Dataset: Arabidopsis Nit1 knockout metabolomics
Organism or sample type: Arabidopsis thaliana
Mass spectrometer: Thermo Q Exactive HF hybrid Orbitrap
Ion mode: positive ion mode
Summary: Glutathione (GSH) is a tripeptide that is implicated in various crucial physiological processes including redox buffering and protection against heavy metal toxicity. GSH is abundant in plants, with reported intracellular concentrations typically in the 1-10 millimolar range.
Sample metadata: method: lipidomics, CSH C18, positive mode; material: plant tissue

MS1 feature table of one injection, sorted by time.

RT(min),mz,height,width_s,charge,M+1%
0.10,149.023,2.9e6,7,-,-
0.14,163.133,1.3e6,4,-,-
0.22,149.023,3.2e6,3,-,-
0.25,149.023,2.7e6,2,-,-
0.32,214.080,9.9e5,10,-,-
0.37,141.000,2.8e6,14,-,-
0.37,236.168,2.3e6,2,-,-
0.37,380.079,1.1e6,2,-,-
0.38,399.122,5.2e6,1,1,21
0.38,212.059,5.0e6,1,1,11
0.38,258.110,4.6e6,1,-,-
0.38,149.023,3.2e6,8,-,-
0.38,360.150,3.1e6,1,-,-
0.38,252.108,2.7e6,2,-,-
0.38,257.116,2.0e6,1,-,-
0.38,237.069,1.7e6,1,-,-
0.38,228.107,8.6e5,1,-,-
0.38,145.049,7.5e5,1,-,-
0.39,429.076,5.4e6,1,-,-
0.39,381.079,4.8e6,1,1,18
0.39,595.165,4.7e6,1,1,29
0.39,218.046,4.5e6,1,-,-
0.39,194.085,3.3e6,1,-,-
0.39,158.081,2.8e6,1,-,-
0.39,299.116,2.7e6,1,-,-
0.39,633.121,2.2e6,1,-,-
0.39,337.089,2.2e6,1,-,-
0.39,591.147,2.0e6,1,-,-
0.39,180.087,1.8e6,2,-,-
0.39,175.108,1.7e6,1,-,-
0.39,433.113,1.7e6,1,-,-
0.39,180.069,1.7e6,1,-,-
0.39,808.303,1.5e6,2,1,48
0.39,283.132,1.4e6,1,-,-
0.39,337.160,1.4e6,1,-,-
0.39,137.063,1.3e6,1,-,-
0.39,166.053,1.2e6,1,-,-
0.39,353.134,1.2e6,1,-,-
0.39,535.181,1.1e6,1,-,-
0.39,570.218,1.0e6,1,-,-
0.39,373.128,9.1e5,1,-,-
0.39,268.104,8.7e5,1,-,-
0.39,258.098,8.4e5,2,-,-
0.39,161.092,7.4e5,1,-,-
0.39,387.128,6.0e5,1,-,-
0.39,391.092,5.6e5,3,-,-
0.39,163.075,5.6e5,1,-,-
0.39,284.171,5.6e5,1,-,-
0.39,337.072,3.7e6,1,-,-
0.39,219.027,3.2e6,2,-,-
0.39,303.084,2.3e6,2,-,-
0.39,409.111,2.3e6,2,1,22
0.39,321.095,2.0e6,2,-,-
0.39,379.043,1.8e6,3,-,-
0.39,326.186,1.5e6,1,-,-
0.39,830.236,1.5e6,1,-,-
0.39,282.155,1.4e6,3,-,-
0.39,335.110,1.3e6,3,-,-
0.39,362.063,1.2e6,2,1,34
0.39,441.137,1.2e6,1,-,-
0.39,197.063,1.2e6,2,-,-
0.39,487.192,1.1e6,2,-,-
0.39,193.126,1.1e6,1,-,-
0.39,320.134,9.3e5,1,-,-
0.39,360.165,8.9e5,3,-,-
0.39,160.097,8.6e5,2,-,-
0.39,400.234,8.3e5,2,-,-
0.39,136.062,8.0e5,1,-,-
0.39,250.015,7.6e5,1,-,-
0.39,409.183,7.1e5,2,-,-
0.39,370.121,6.5e5,1,-,-
0.39,339.069,5.6e5,2,-,-
0.39,576.179,5.5e5,1,-,-
0.39,540.244,5.4e5,2,-,-
0.39,169.058,5.4e5,1,-,-
0.40,240.866,4.9e6,2,-,-
0.40,143.082,3.2e6,2,-,-
0.40,558.281,3.2e6,2,-,-
0.40,146.092,2.9e6,2,-,-
0.40,372.927,2.5e6,2,-,-
0.40,341.818,2.5e6,1,-,-
0.40,261.156,2.1e6,2,-,-
0.40,254.161,2.0e6,2,-,-
0.40,442.769,1.3e6,2,-,-
0.40,632.146,1.1e6,2,1,34
0.40,189.135,1.0e6,1,-,-
0.40,291.084,9.5e5,3,-,-
0.40,393.134,9.4e5,3,-,-
0.40,121.065,8.9e5,2,-,-
0.40,374.925,7.9e5,2,-,-
0.40,293.182,7.8e5,1,-,-
0.40,473.879,7.8e5,1,-,-
0.40,526.036,7.5e5,1,-,-
0.40,343.816,7.1e5,1,-,-
0.40,356.953,6.8e5,1,-,-
0.40,364.083,5.8e5,1,-,-
0.40,223.876,5.4e6,1,-,-
0.40,222.988,2.7e6,2,-,-
0.40,273.973,2.1e6,1,-,-
0.40,141.913,1.8e6,1,-,-
